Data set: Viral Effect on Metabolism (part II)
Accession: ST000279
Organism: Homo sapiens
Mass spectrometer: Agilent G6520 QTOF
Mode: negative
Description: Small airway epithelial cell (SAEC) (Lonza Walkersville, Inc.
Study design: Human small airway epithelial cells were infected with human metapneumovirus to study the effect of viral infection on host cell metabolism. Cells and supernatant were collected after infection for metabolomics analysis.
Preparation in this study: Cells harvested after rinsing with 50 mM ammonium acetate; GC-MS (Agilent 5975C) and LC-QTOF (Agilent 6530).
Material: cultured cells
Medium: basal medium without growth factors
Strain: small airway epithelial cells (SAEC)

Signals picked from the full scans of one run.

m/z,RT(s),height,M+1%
157.123,298,3.8e4,11
138.019,300,6.2e3,-
203.082,301,9.0e4,14
415.153,303,4.1e3,-
225.070,306,8.0e3,-
129.056,308,1.4e4,-
599.318,310,1.6e4,36
621.303,310,4.0e3,36
249.030,311,6.0e3,-
247.047,312,1.4e4,-
597.303,312,4.6e3,37
840.574,317,8.8e3,50
842.589,320,8.3e3,45
838.558,321,6.3e3,52
836.542,321,4.9e3,53
812.543,326,2.6e4,48
814.557,326,1.7e4,45
810.526,328,1.3e4,-
811.530,331,6.0e3,-
788.543,335,1.0e5,44
790.549,338,1.2e4,-
786.528,339,7.3e4,46
808.510,340,5.4e3,57
785.514,341,5.1e3,-
249.025,343,4.6e3,-
784.511,345,9.9e3,-
746.531,348,4.4e3,52
761.515,349,4.0e4,28
782.494,351,6.8e3,-
760.512,353,9.2e4,-
758.496,356,3.4e4,45
718.501,363,4.3e3,-
61.989,365,5.7e3,-
732.480,366,2.6e4,44
248.972,372,1.4e4,-
233.045,387,8.7e3,16
154.947,393,6.0e3,-
285.045,397,4.7e3,-
247.047,398,1.4e4,-
172.958,399,9.4e3,-
